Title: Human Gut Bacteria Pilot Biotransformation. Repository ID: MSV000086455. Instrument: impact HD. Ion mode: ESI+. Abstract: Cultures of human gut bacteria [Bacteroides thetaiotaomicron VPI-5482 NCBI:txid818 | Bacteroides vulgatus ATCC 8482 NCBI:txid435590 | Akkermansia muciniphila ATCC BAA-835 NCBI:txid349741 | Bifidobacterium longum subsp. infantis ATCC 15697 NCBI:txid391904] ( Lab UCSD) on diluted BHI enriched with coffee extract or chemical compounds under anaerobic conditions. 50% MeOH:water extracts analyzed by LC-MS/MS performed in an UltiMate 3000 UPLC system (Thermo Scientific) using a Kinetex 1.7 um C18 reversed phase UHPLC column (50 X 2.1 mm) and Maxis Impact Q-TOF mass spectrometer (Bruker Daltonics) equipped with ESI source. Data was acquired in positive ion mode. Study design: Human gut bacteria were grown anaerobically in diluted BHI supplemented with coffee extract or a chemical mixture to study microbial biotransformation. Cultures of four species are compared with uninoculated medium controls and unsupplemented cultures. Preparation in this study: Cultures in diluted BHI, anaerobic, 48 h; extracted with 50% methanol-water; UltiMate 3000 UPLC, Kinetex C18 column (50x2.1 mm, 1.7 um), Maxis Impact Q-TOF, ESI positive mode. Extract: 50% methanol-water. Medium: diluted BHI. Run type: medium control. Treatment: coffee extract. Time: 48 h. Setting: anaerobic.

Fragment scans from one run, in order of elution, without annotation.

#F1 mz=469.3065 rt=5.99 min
strong (>30%): 469.307
medium (5-30%): 184.860
weak (<5%): 185.862

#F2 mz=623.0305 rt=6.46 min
strong (>30%): 477.983 540.002 623.031
medium (5-30%): 162.870 184.858 226.850 228.961 284.796 287.929 289.924 331.938 339.190 346.777 351.946 391.967 393.960 413.964 415.960 455.977 457.965 475.987 478.984 541.007 558.013
weak (<5%): 373.951 446.707 476.983 493.990

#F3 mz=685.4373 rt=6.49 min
strong (>30%): 685.437
medium (5-30%): 184.859 266.870 284.798 346.779 519.264
weak (<5%): 162.871 196.966 224.858 242.823 347.775 509.685 520.255

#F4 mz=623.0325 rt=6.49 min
strong (>30%): 540.003 623.031
medium (5-30%): 184.857 289.926 331.937 346.773 351.945 373.942 393.959 411.983 413.963 415.961 455.981 475.990 477.979 541.004 558.013
weak (<5%): 125.951 162.870 246.894 284.796 290.907 291.916 309.937 333.926 334.914 349.950

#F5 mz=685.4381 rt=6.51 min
strong (>30%): 685.438
medium (5-30%): 184.859 346.778 519.260
weak (<5%): 185.857 202.864 228.956 243.819 266.870 284.789 390.857 404.740 446.708 508.685 520.263

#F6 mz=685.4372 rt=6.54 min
strong (>30%): 685.438
medium (5-30%): 184.858 446.701 519.255
weak (<5%): 107.920 242.827 284.799 337.086 346.773 520.265

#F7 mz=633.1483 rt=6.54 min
strong (>30%): 633.149
medium (5-30%): 184.857 225.035 284.796 346.772 347.772 355.052 357.057
weak (<5%): 104.947 207.066 223.033 284.987 300.066 329.223 356.054 360.009 424.757

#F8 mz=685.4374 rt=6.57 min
strong (>30%): 685.438
medium (5-30%): 184.856 519.249
weak (<5%): 137.018 218.981 266.870 284.795 329.229 346.776 447.698 520.263 683.364

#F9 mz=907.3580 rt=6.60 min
strong (>30%): 907.359
weak (<5%): 124.045 184.856 247.144 284.798 515.191 768.295 887.391

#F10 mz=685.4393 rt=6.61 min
strong (>30%): 685.439
medium (5-30%): 184.855 346.770 519.259
weak (<5%): 286.793 307.173 520.275

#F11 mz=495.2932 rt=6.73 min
strong (>30%): 495.296
medium (5-30%): 184.855 413.260
weak (<5%): 166.978 172.946 183.030 185.857 186.962 266.869 301.119 375.157 415.268

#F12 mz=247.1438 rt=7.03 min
strong (>30%): 124.046
medium (5-30%): 104.948 148.049 166.974 184.859 185.861
weak (<5%): 107.016 125.045 162.871 165.083 189.086

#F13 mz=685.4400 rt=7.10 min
strong (>30%): 685.441
weak (<5%): 104.946 184.856 224.988 269.846 284.798 337.089 346.781 447.712 464.712 519.258 520.265 683.433

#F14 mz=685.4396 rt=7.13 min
strong (>30%): 685.439
weak (<5%): 104.946 184.858 186.964 266.880 284.796 346.778 446.706 519.257 520.259 521.254 683.336 683.574

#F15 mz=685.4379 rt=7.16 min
strong (>30%): 685.437
weak (<5%): 184.858 186.964 255.098 284.792 346.775 508.679 519.253 520.263

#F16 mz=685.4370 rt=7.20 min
strong (>30%): 685.438
weak (<5%): 184.856 186.964 242.823 268.977 284.797 337.134 346.774 519.257 682.448 683.433

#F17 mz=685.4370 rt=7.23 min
strong (>30%): 685.437
weak (<5%): 123.000 184.858 185.860 244.940 284.796 346.771 506.686 519.259 520.261 683.536

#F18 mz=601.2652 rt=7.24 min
strong (>30%): 519.255
medium (5-30%): 184.856 186.962 266.870 284.795 520.259 521.267
weak (<5%): 239.068 244.939 346.773 599.440 599.527

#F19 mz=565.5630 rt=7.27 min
strong (>30%): 184.858 282.260 310.294
medium (5-30%): 182.863 242.821 281.273 283.266 284.795 299.286 309.311 310.140 311.298 327.322 346.774 446.704 563.378 565.565

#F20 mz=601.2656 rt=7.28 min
strong (>30%): 519.258
medium (5-30%): 184.858 284.800 520.261
weak (<5%): 104.946 146.966 175.002 186.968 266.869 337.086 521.259 599.456 599.511

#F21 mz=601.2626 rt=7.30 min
strong (>30%): 519.259
medium (5-30%): 184.856 284.793 520.262 521.268
weak (<5%): 104.944 107.921 162.017 186.962 196.967 380.268 599.501

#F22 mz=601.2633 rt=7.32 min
strong (>30%): 519.257
medium (5-30%): 184.856 185.859 186.965 284.795 520.264 521.260 599.506
weak (<5%): 104.946 123.001 128.919 132.950 266.869 268.976 346.775 517.392 599.467

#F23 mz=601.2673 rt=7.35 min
strong (>30%): 519.258 520.261
medium (5-30%): 104.944 184.858 186.965 266.872
weak (<5%): 176.035 189.940 337.089 521.268 599.490

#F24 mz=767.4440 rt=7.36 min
strong (>30%): 685.439 686.437
medium (5-30%): 64.921 139.040 175.000 184.862 186.961 268.980 284.797 346.778 519.252 587.549 687.429 723.362
weak (<5%): 104.943 266.868 520.258 683.276 765.416

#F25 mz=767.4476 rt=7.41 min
strong (>30%): 685.438 686.442
medium (5-30%): 102.083 184.858 345.010 519.253 520.265 587.541 687.441 688.443 723.377 765.384
weak (<5%): 122.998 124.005 346.888 628.286 765.429

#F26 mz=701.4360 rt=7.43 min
strong (>30%): 701.436
medium (5-30%): 184.857 351.181 459.197 519.261 698.496 698.985 699.424
weak (<5%): 132.945 186.960 209.921 255.102 324.831 337.087

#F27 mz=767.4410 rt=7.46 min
strong (>30%): 685.437 686.438
medium (5-30%): 102.084 104.946 184.857 186.960 519.253 687.443
weak (<5%): 106.921 172.949 205.057 346.770 348.880 765.427 767.437

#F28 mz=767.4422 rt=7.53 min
strong (>30%): 685.438 686.443
medium (5-30%): 104.946 184.857 519.255 687.448 765.432
weak (<5%): 102.081 132.947 228.962 268.982 329.153 431.183

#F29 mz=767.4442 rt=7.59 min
strong (>30%): 685.438 686.439
medium (5-30%): 184.859 519.258 687.454 688.452 765.419
weak (<5%): 104.946 107.921 186.965 268.972 293.113 324.139 341.145 526.993

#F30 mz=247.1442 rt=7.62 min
strong (>30%): 124.046
medium (5-30%): 83.010 104.947 107.015 148.051 165.082 184.856
weak (<5%): 125.051 162.960 166.975

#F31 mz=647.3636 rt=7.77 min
strong (>30%): 647.363
medium (5-30%): 608.414
weak (<5%): 104.946 184.857 186.964 223.072 237.087 268.977 293.116 325.107 327.160 337.086 587.547 588.543 589.553 644.609 645.338 645.554

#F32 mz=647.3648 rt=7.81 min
strong (>30%): 647.365
medium (5-30%): 184.856 608.420 609.422
weak (<5%): 104.948 159.000 164.890 172.941 175.001 186.963 195.070 196.963 197.049 266.872 323.134 337.089 481.229 585.525 587.541 588.545 610.428 645.506 645.558

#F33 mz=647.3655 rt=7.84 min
strong (>30%): 608.419 647.363
medium (5-30%): 587.547 609.423
weak (<5%): 104.945 123.000 174.996 184.858 186.963 211.061 263.140 268.990 337.084 338.083 588.554 626.428 644.504 645.515

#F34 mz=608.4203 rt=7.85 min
strong (>30%): 608.419
medium (5-30%): 104.946 186.965
weak (<5%): 78.926 123.001 134.964 176.981 184.859 197.047 209.048 235.106 259.069 268.971 605.429

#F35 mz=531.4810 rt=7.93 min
strong (>30%): 531.481
medium (5-30%): 104.947 132.946 176.034 184.858 186.965 529.453
weak (<5%): 122.997 529.409

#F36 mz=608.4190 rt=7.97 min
strong (>30%): 608.422
medium (5-30%): 104.947 184.858 186.965 605.434 605.531
weak (<5%): 132.947 156.964 163.040 175.002 191.000 251.103 269.117 346.777 522.149 585.532 606.464

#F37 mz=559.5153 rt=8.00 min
strong (>30%): 559.520
medium (5-30%): 107.922 519.265
weak (<5%): 132.947 156.950 183.032 184.859 185.860 283.103 351.186 520.272 557.356 557.444 557.499

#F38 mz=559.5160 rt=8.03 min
strong (>30%): 559.517
medium (5-30%): 184.858 520.257 557.441 557.488
weak (<5%): 132.947 166.974 179.037 181.051 195.067 205.019 237.084 254.962 271.094 337.094 343.208 519.246 519.280

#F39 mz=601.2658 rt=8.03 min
strong (>30%): 519.256 520.258
medium (5-30%): 104.946 175.002 184.859 186.966 521.264 599.473 599.534
weak (<5%): 123.001 172.948 197.052 266.870 284.794 437.180

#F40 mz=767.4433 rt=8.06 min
strong (>30%): 685.435 686.439
medium (5-30%): 102.081 104.945 268.977 687.439 765.429
weak (<5%): 137.017 186.966 209.050 209.956 271.957 371.154 425.211 453.244 519.251
